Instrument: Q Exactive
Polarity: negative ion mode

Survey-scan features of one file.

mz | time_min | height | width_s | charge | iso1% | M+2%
228.948 | 18.87 | 7.1e4 | 3 | - | - | -
706.786 | 18.87 | 5.8e4 | 9 | - | - | -
116.963 | 18.90 | 4.6e4 | 7 | - | - | -
266.930 | 18.92 | 1.1e5 | 34 | - | - | -
905.697 | 18.92 | 8.3e4 | 7 | - | - | -
200.958 | 18.92 | 8.3e4 | 18 | - | - | -
116.960 | 18.95 | 4.5e5 | 6 | - | - | -
746.748 | 18.95 | 1.9e5 | 9 | - | - | -
726.753 | 18.95 | 1.8e5 | 9 | - | - | -
852.718 | 18.95 | 9.0e4 | 7 | - | - | -
832.716 | 18.95 | 8.7e4 | 9 | - | - | -
843.389 | 18.95 | 8.2e4 | 6 | - | - | -
830.055 | 18.95 | 8.1e4 | 7 | - | - | -
808.065 | 18.95 | 8.0e4 | 6 | - | - | -
140.966 | 18.95 | 5.5e4 | 15 | - | - | -
688.769 | 18.95 | 5.0e4 | 6 | - | - | -
408.856 | 18.97 | 4.1e5 | 10 | 1 | 9 | -
620.788 | 18.97 | 1.4e5 | 9 | 1 | 21 | -
693.767 | 18.97 | 2.0e5 | 6 | - | - | -
640.783 | 18.97 | 1.4e5 | 9 | - | - | -
779.736 | 18.97 | 1.4e5 | 9 | - | - | -
799.733 | 18.97 | 1.3e5 | 9 | - | - | -
587.799 | 18.97 | 9.2e4 | 9 | 1 | 21 | -
794.733 | 18.97 | 8.5e4 | 6 | - | - | -
724.091 | 18.97 | 6.5e4 | 6 | - | - | -
938.682 | 18.97 | 6.4e4 | 6 | - | - | -
958.683 | 18.97 | 5.6e4 | 6 | - | - | -
355.874 | 18.99 | 3.2e5 | 11 | 1 | 13 | -
375.870 | 18.99 | 2.4e5 | 10 | - | - | -
673.772 | 18.99 | 1.6e5 | 10 | 1 | 14 | -
567.804 | 18.99 | 1.2e5 | 7 | 1 | 18 | -
500.825 | 18.99 | 5.4e4 | 8 | - | - | -
628.774 | 19.00 | 3.0e5 | 9 | 1 | 18 | 8
840.708 | 19.00 | 2.6e5 | 9 | 1 | 17 | -
562.801 | 19.00 | 2.3e5 | 11 | 1 | 6 | -
946.673 | 19.00 | 1.5e5 | 8 | - | - | -
701.754 | 19.00 | 1.2e5 | 6 | - | - | -
681.758 | 19.00 | 1.1e5 | 7 | 1 | 36 | -
754.737 | 19.00 | 8.8e4 | 8 | - | - | -
288.896 | 19.00 | 7.9e4 | 11 | - | - | -
787.722 | 19.00 | 7.3e4 | 8 | - | - | -
461.838 | 19.00 | 6.3e4 | 9 | - | - | -
392.882 | 19.00 | 6.2e4 | 9 | - | - | -
409.357 | 19.00 | 6.1e4 | 8 | 2 | 65 | -
100.989 | 19.00 | 5.0e4 | 9 | - | - | -
112.988 | 19.00 | 4.9e4 | 12 | - | - | -
456.835 | 19.02 | 6.5e5 | 12 | - | - | -
522.807 | 19.02 | 4.1e5 | 11 | 1 | 8 | -
734.739 | 19.02 | 2.5e5 | 9 | - | - | -
856.681 | 19.02 | 1.4e5 | 8 | - | - | -
648.770 | 19.02 | 1.2e5 | 6 | 1 | 29 | -
284.899 | 19.02 | 1.1e5 | 12 | - | - | -
117.929 | 19.02 | 9.5e4 | 17 | - | - | -
656.757 | 19.02 | 8.9e4 | 5 | 1 | 22 | -
326.910 | 19.02 | 6.8e4 | 12 | - | - | -
807.719 | 19.02 | 5.9e4 | 8 | - | - | -
668.767 | 19.02 | 5.8e4 | 11 | - | - | -
356.376 | 19.02 | 4.8e4 | 9 | - | - | -
432.874 | 19.02 | 4.6e4 | 9 | - | - | -
383.857 | 19.04 | 9.0e4 | 8 | 1 | 16 | -
689.745 | 19.04 | 8.1e4 | 6 | 1 | 27 | -
636.761 | 19.04 | 7.7e4 | 5 | 1 | 29 | -
575.790 | 19.04 | 5.6e4 | 6 | 1 | 48 | -
603.773 | 19.04 | 5.0e4 | 6 | 1 | 46 | -
583.777 | 19.04 | 4.5e4 | 6 | - | - | -
750.716 | 19.05 | 1.5e5 | 8 | - | - | -
363.861 | 19.05 | 1.2e5 | 8 | 1 | 18 | -
709.740 | 19.05 | 8.1e4 | 8 | - | - | -
962.646 | 19.05 | 7.9e4 | 8 | - | - | -
595.786 | 19.05 | 7.8e4 | 6 | - | - | -
286.917 | 19.05 | 7.2e4 | 14 | - | - | -
697.732 | 19.05 | 7.0e4 | 5 | 1 | 27 | -
469.825 | 19.05 | 5.6e4 | 5 | - | - | -
664.744 | 19.05 | 5.0e4 | 5 | 1 | 53 | -
644.748 | 19.07 | 1.6e5 | 7 | 1 | 22 | 11
578.775 | 19.07 | 9.9e4 | 8 | 1 | 6 | 28
538.780 | 19.07 | 2.2e5 | 9 | 1 | 9 | 16
766.689 | 19.07 | 1.1e5 | 6 | - | - | -
872.655 | 19.07 | 8.4e4 | 8 | - | - | -
371.848 | 19.07 | 7.9e4 | 6 | 1 | 20 | -
652.735 | 19.07 | 6.0e4 | 5 | 1 | 37 | -
705.718 | 19.07 | 5.8e4 | 6 | - | - | -
619.749 | 19.07 | 5.2e4 | 5 | 1 | 38 | -
611.763 | 19.07 | 5.1e4 | 6 | 1 | 30 | -
432.817 | 19.09 | 6.6e5 | 9 | 1 | 9 | 11
472.809 | 19.09 | 3.2e5 | 8 | 1 | 6 | 13
424.830 | 19.09 | 1.4e5 | 6 | 1 | 26 | -
660.722 | 19.09 | 1.2e5 | 6 | 1 | 23 | 18
485.799 | 19.09 | 5.3e4 | 6 | - | - | -
488.783 | 19.10 | 2.1e5 | 9 | - | - | -
220.945 | 19.10 | 9.6e4 | 15 | - | - | -
782.663 | 19.10 | 8.9e4 | 8 | - | - | -
440.804 | 19.10 | 8.3e4 | 6 | 1 | 34 | 20
594.748 | 19.10 | 8.1e4 | 8 | - | - | -
888.628 | 19.10 | 7.4e4 | 6 | - | - | -
668.709 | 19.10 | 5.5e4 | 5 | 1 | 40 | -
490.781 | 19.10 | 4.7e4 | 8 | - | - | -
554.756 | 19.12 | 1.6e5 | 8 | 1 | 5 | 28
532.773 | 19.12 | 4.4e4 | 8 | - | - | -
448.791 | 19.12 | 5.2e5 | 9 | 1 | 8 | 15
180.953 | 19.12 | 1.2e5 | 21 | - | - | -
180.933 | 19.12 | 1.2e5 | 17 | - | - | -
676.698 | 19.12 | 1.1e5 | 6 | 1 | 21 | 22
798.636 | 19.12 | 6.5e4 | 8 | - | - | -
493.786 | 19.12 | 5.1e4 | 6 | 1 | 41 | -
904.603 | 19.12 | 4.8e4 | 6 | - | - | -
342.884 | 19.12 | 4.5e4 | 15 | - | - | -
570.730 | 19.15 | 1.5e5 | 9 | - | - | -
692.672 | 19.15 | 7.8e4 | 6 | 1 | 33 | 33
610.725 | 19.15 | 7.1e4 | 7 | - | - | -
814.610 | 19.15 | 6.3e4 | 8 | - | - | -
98.949 | 19.15 | 4.8e4 | 8 | - | - | -
116.955 | 19.15 | 4.7e4 | 6 | - | - | -
588.702 | 19.17 | 4.6e4 | 8 | - | - | -
382.819 | 19.17 | 5.5e5 | 12 | 1 | 5 | 21
464.765 | 19.17 | 4.1e5 | 12 | 1 | 7 | 32
161.958 | 19.17 | 2.9e5 | 20 | - | - | -
504.757 | 19.17 | 1.6e5 | 10 | 1 | 8 | 39
586.704 | 19.17 | 1.4e5 | 8 | - | - | -
708.646 | 19.17 | 6.7e4 | 8 | - | - | -
830.583 | 19.17 | 5.7e4 | 8 | - | - | -
548.747 | 19.17 | 5.7e4 | 9 | - | - | -
626.699 | 19.17 | 5.2e4 | 6 | - | - | -
112.988 | 19.17 | 5.1e4 | 11 | - | - | -
456.778 | 19.17 | 4.7e4 | 8 | - | - | -
952.526 | 19.17 | 4.5e4 | 6 | - | - | -
520.731 | 19.19 | 1.3e5 | 13 | - | - | -
564.722 | 19.19 | 8.7e4 | 12 | - | - | -
302.891 | 19.19 | 5.6e4 | 20 | - | - | -
398.793 | 19.20 | 4.7e5 | 18 | 1 | 4 | 32
111.009 | 19.20 | 4.3e5 | 88 | - | - | -
194.909 | 19.20 | 3.4e5 | 20 | - | - | -
320.844 | 19.20 | 2.4e5 | 23 | - | - | -
304.870 | 19.20 | 1.1e5 | 12 | - | - | -
200.942 | 19.20 | 1.1e5 | 21 | - | - | -
442.783 | 19.20 | 7.6e4 | 12 | - | - | -
604.676 | 19.20 | 5.7e4 | 13 | - | - | -
724.618 | 19.20 | 5.4e4 | 12 | - | - | -
282.888 | 19.20 | 5.2e4 | 5 | - | - | -
156.952 | 19.20 | 4.8e4 | 26 | - | - | -
480.738 | 19.23 | 3.2e5 | 23 | - | - | -
482.737 | 19.23 | 1.2e5 | 20 | 1 | 10 | -
602.678 | 19.23 | 1.1e5 | 14 | - | - | -
196.907 | 19.23 | 4.9e4 | 18 | - | - | -
119.002 | 19.25 | 2.3e5 | 31 | - | - | -
222.892 | 19.25 | 7.3e4 | 22 | - | - | -
116.955 | 19.25 | 5.8e4 | 14 | - | - | -
582.695 | 19.25 | 4.5e4 | 29 | - | - | -
618.654 | 19.28 | 1.0e5 | 29 | 1 | 11 | 49
123.902 | 19.28 | 6.6e4 | 44 | - | - | -
322.842 | 19.28 | 5.8e4 | 20 | - | - | -
740.592 | 19.28 | 5.2e4 | 32 | - | - | -
580.696 | 19.30 | 9.3e4 | 34 | - | - | -
416.765 | 19.30 | 1.5e5 | 25 | - | - | -
536.704 | 19.30 | 9.4e4 | 34 | - | - | -
199.909 | 19.30 | 5.1e4 | 23 | - | - | -
116.993 | 19.30 | 5.0e4 | 15 | - | - | -
460.755 | 19.30 | 4.6e4 | 20 | - | - | -
162.948 | 19.33 | 2.2e5 | 32 | - | - | -
298.862 | 19.33 | 1.4e5 | 17 | - | - | -
260.906 | 19.33 | 1.1e5 | 18 | - | - | -
114.980 | 19.33 | 6.5e4 | 36 | - | - | -
216.916 | 19.33 | 5.8e4 | 20 | - | - | -
112.988 | 19.33 | 4.5e4 | 6 | - | - | -
496.712 | 19.35 | 2.8e5 | 28 | 1 | 7 | 44
116.956 | 19.35 | 6.1e4 | 15 | - | - | -
554.678 | 19.35 | 4.8e4 | 17 | - | - | -
118.958 | 19.38 | 6.1e5 | 32 | - | - | -
458.757 | 19.38 | 1.0e5 | 27 | - | - | -
474.731 | 19.38 | 9.3e4 | 22 | - | - | -
210.882 | 19.38 | 9.1e4 | 14 | - | - | -
432.739 | 19.38 | 8.1e4 | 21 | - | - | -
118.964 | 19.38 | 7.9e4 | 29 | - | - | -
196.927 | 19.38 | 6.6e4 | 25 | - | - | -
552.678 | 19.38 | 6.4e4 | 29 | - | - | -
116.964 | 19.38 | 5.5e4 | 34 | - | - | -
336.818 | 19.40 | 5.4e5 | 17 | 1 | 5 | 28
374.774 | 19.40 | 5.3e5 | 20 | - | - | -
414.767 | 19.40 | 3.6e5 | 27 | - | - | -
294.826 | 19.40 | 3.2e5 | 17 | - | - | -
436.775 | 19.40 | 2.0e5 | 15 | 1 | 6 | 34
376.772 | 19.40 | 1.9e5 | 17 | - | - | -
430.741 | 19.40 | 1.8e5 | 21 | - | - | -
512.686 | 19.40 | 1.3e5 | 23 | - | - | -
596.670 | 19.40 | 9.4e4 | 26 | 1 | 14 | 55
420.801 | 19.40 | 9.1e4 | 20 | - | - | -
240.858 | 19.40 | 7.9e4 | 17 | - | - | -
514.684 | 19.40 | 6.3e4 | 23 | - | - | -
200.904 | 19.40 | 3.2e5 | 25 | - | - | -
156.914 | 19.40 | 2.3e5 | 25 | - | - | -
141.974 | 19.40 | 2.0e5 | 29 | - | - | -
74.968 | 19.40 | 1.7e5 | 32 | - | - | -
177.932 | 19.40 | 1.6e5 | 25 | - | - | -
161.953 | 19.40 | 6.8e4 | 31 | - | - | -
158.971 | 19.40 | 4.8e4 | 36 | - | - | -
162.954 | 19.40 | 4.7e4 | 31 | - | - | -
634.627 | 19.43 | 8.0e4 | 26 | - | - | -
116.963 | 19.43 | 5.2e4 | 29 | - | - | -
636.626 | 19.43 | 5.1e4 | 22 | - | - | -
116.956 | 19.46 | 4.9e4 | 17 | - | - | -
99.009 | 19.48 | 4.5e5 | 9 | - | - | -
244.906 | 19.56 | 1.6e5 | 3 | - | - | -
162.961 | 19.56 | 1.5e5 | 6 | - | - | -
310.878 | 19.56 | 5.1e4 | 6 | - | - | -
366.845 | 19.56 | 4.9e4 | 5 | - | - | -
101.025 | 19.82 | 3.7e5 | 60 | - | - | -
100.986 | 19.87 | 4.2e5 | 8 | - | - | -
94.993 | 19.87 | 2.7e5 | 54 | - | - | -
117.929 | 19.92 | 1.5e5 | 16 | - | - | -
